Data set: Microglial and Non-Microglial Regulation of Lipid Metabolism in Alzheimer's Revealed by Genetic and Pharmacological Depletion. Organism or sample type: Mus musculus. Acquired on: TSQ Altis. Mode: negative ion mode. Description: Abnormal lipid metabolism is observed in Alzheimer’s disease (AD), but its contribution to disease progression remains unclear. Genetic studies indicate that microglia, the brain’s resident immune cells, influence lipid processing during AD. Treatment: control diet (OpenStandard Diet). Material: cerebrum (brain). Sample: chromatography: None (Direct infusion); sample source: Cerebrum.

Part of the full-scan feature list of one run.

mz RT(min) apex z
981.6 0.45 2.2e4 -
975.0 0.45 1.2e4 -
860.9 0.47 5.4e4 -
806.7 0.47 4.9e4 -
720.9 0.47 4.4e4 -
759.7 0.47 3.8e4 -
702.3 0.47 3.8e4 -
859.7 0.47 3.3e4 -
719.3 0.47 3.3e4 -
853.6 0.47 3.1e4 -
907.7 0.47 3.0e4 -
967.2 0.47 2.9e4 -
855.5 0.47 2.8e4 -
948.7 0.47 2.7e4 -
720.5 0.48 6.0e4 -
846.3 0.48 3.6e4 -
511.2 0.48 3.5e4 -
876.7 0.48 3.2e4 -
622.2 0.48 3.1e4 -
612.4 0.48 3.0e4 -
933.0 0.48 2.4e4 -
963.7 0.48 2.4e4 1
582.0 0.48 1.8e4 -
669.2 0.50 3.4e4 -
994.9 0.50 3.1e4 -
969.7 0.50 3.0e4 -
942.6 0.50 2.9e4 -
952.0 0.50 2.8e4 -
911.5 0.50 2.7e4 -
974.6 0.50 2.7e4 -
961.5 0.50 2.7e4 -
882.4 0.50 2.6e4 -
711.7 0.50 2.6e4 -
980.4 0.50 2.5e4 -
944.6 0.50 2.0e4 -
950.5 0.52 5.4e4 -
699.5 0.52 5.4e4 -
807.6 0.52 4.2e4 -
735.5 0.52 4.1e4 -
919.0 0.52 3.5e4 -
594.4 0.52 3.2e4 -
914.6 0.52 3.1e4 -
895.5 0.52 2.9e4 -
987.5 0.52 2.9e4 -
937.9 0.52 2.7e4 -
954.7 0.52 2.6e4 -
652.2 0.52 2.5e4 -
632.9 0.52 2.5e4 -
891.1 0.52 2.4e4 -
973.0 0.52 1.8e4 -
611.4 0.53 4.2e4 -
802.6 0.53 2.9e4 -
909.8 0.53 2.7e4 -
854.8 0.53 2.2e4 -
988.2 0.53 2.1e4 -
947.4 0.53 2.0e4 -
668.1 0.53 1.8e4 -
865.5 0.55 6.4e4 -
869.5 0.55 4.2e4 -
966.4 0.55 4.0e4 -
569.1 0.55 3.8e4 -
685.9 0.55 3.8e4 -
704.2 0.55 3.3e4 -
971.4 0.55 3.1e4 -
658.5 0.55 3.0e4 -
932.4 0.55 3.0e4 -
975.5 0.55 2.9e4 -
893.2 0.55 2.7e4 -
873.6 0.55 2.2e4 -
898.0 0.55 1.7e4 -
785.2 0.57 4.5e4 -
878.4 0.57 3.2e4 -
653.2 0.57 2.8e4 -
873.0 0.57 2.7e4 -
738.5 0.58 8.1e4 -
508.2 0.58 4.7e4 -
823.6 0.58 4.0e4 -
856.6 0.58 3.5e4 -
590.4 0.58 3.5e4 -
623.7 0.58 2.7e4 -
574.5 0.58 2.6e4 -
995.9 0.58 2.4e4 -
666.8 0.58 2.4e4 -
921.4 0.58 2.3e4 -
818.0 0.58 2.3e4 -
964.6 0.60 3.0e4 -
984.1 0.60 2.0e4 -
832.4 0.62 4.5e4 -
922.7 0.62 3.9e4 -
926.8 0.62 3.7e4 -
976.5 0.62 3.5e4 -
965.1 0.62 3.4e4 -
914.3 0.62 3.2e4 -
930.6 0.62 3.1e4 -
989.8 0.62 2.5e4 1
968.2 0.62 1.9e4 -
799.5 0.64 6.5e4 -
600.4 0.64 4.2e4 -
505.3 0.64 4.1e4 -
783.8 0.64 3.2e4 -
997.8 0.64 3.1e4 -
991.4 0.64 3.0e4 -
872.4 0.64 3.0e4 -
985.3 0.64 2.6e4 -
979.9 0.64 2.5e4 -
952.5 0.64 2.5e4 -
934.0 0.64 2.4e4 -
987.8 0.64 2.2e4 -
961.2 0.64 2.2e4 -
572.3 0.65 4.7e4 -
982.8 0.65 4.3e4 -
998.8 0.65 3.8e4 -
637.4 0.65 3.7e4 -
903.5 0.65 3.3e4 -
945.9 0.65 3.1e4 -
614.4 0.65 3.1e4 -
733.7 0.65 3.0e4 -
940.4 0.65 2.9e4 -
649.7 0.65 2.8e4 -
913.5 0.65 2.7e4 -
969.1 0.65 2.7e4 -
512.1 0.65 2.5e4 -
682.8 0.65 1.8e4 -
604.0 0.65 1.7e4 -
948.6 0.67 4.1e4 -
736.5 0.67 4.1e4 -
713.4 0.67 3.8e4 -
567.3 0.67 3.5e4 -
915.1 0.67 3.2e4 1
982.0 0.67 3.1e4 -
708.7 0.67 3.0e4 -
640.6 0.67 3.0e4 -
658.2 0.67 2.4e4 -
986.0 0.67 2.2e4 -
917.9 0.67 2.1e4 -
757.7 0.69 4.5e4 -
906.0 0.69 3.9e4 -
858.0 0.69 3.8e4 -
717.6 0.69 3.5e4 -
854.4 0.69 3.5e4 -
927.5 0.69 3.4e4 -
522.4 0.69 3.1e4 -
570.3 0.69 2.8e4 -
939.6 0.69 2.4e4 -
876.4 0.69 2.1e4 -
828.8 0.70 4.3e4 -
891.7 0.70 4.1e4 -
823.9 0.70 3.7e4 -
957.3 0.70 3.0e4 -
562.5 0.72 6.0e4 -
811.9 0.72 4.2e4 -
586.4 0.72 3.9e4 -
921.8 0.72 3.3e4 -
896.7 0.72 3.1e4 -
955.3 0.72 2.8e4 -
735.9 0.72 2.8e4 -
551.6 0.74 5.3e4 -
711.2 0.74 4.2e4 -
868.8 0.74 4.1e4 -
970.5 0.74 3.6e4 -
983.6 0.74 3.4e4 -
839.0 0.74 3.4e4 1
876.9 0.74 2.8e4 -
934.5 0.74 2.7e4 -
898.7 0.74 2.3e4 -
868.2 0.74 2.1e4 -
966.9 0.74 1.5e4 -
884.5 0.75 5.3e4 -
935.7 0.75 4.4e4 -
994.4 0.75 3.7e4 -
753.2 0.75 3.0e4 -
698.9 0.75 3.0e4 -
771.8 0.75 2.9e4 -
761.6 0.77 4.6e4 -
704.4 0.77 4.5e4 -
786.0 0.77 3.5e4 -
983.3 0.77 3.2e4 -
606.0 0.77 2.3e4 -
676.9 0.77 2.2e4 -
832.0 0.77 2.0e4 -
985.6 0.79 3.9e4 1
918.8 0.79 3.9e4 1
592.1 0.79 3.6e4 -
930.3 0.79 2.8e4 -
933.7 0.79 2.0e4 -
909.5 0.80 5.6e4 -
950.8 0.80 5.0e4 -
758.9 0.80 4.2e4 -
962.5 0.80 3.2e4 -
976.7 0.80 2.9e4 -
958.5 0.80 2.9e4 -
872.0 0.80 2.9e4 -
928.1 0.80 2.7e4 -
853.1 0.82 4.5e4 -
770.3 0.82 4.0e4 -
882.7 0.82 3.5e4 -
997.4 0.82 3.4e4 -
845.9 0.82 3.3e4 -
697.9 0.82 3.2e4 -
710.8 0.82 2.6e4 -
939.3 0.82 2.5e4 -
650.7 0.82 2.1e4 -
819.5 0.84 5.0e4 -
911.0 0.84 3.7e4 -
918.4 0.84 3.3e4 -
644.1 0.84 2.9e4 -
905.7 0.85 4.1e4 -
964.3 0.85 2.3e4 -
665.0 0.85 2.0e4 -
755.8 0.87 4.6e4 -
732.8 0.87 3.9e4 -
640.5 0.87 3.4e4 -
953.8 0.87 3.2e4 -
731.9 0.87 2.7e4 -
904.0 0.87 2.2e4 -
940.1 0.87 1.9e4 -
894.5 0.89 3.8e4 -
979.1 0.89 3.5e4 -
874.2 0.89 3.4e4 -
855.7 0.89 3.2e4 -
558.7 0.89 2.0e4 -
713.1 0.90 3.7e4 -
823.1 0.90 3.5e4 -
981.7 0.90 3.0e4 -
960.1 0.92 3.3e4 -
671.3 0.95 4.3e4 -
923.3 0.95 3.4e4 -
946.8 0.97 4.0e4 -
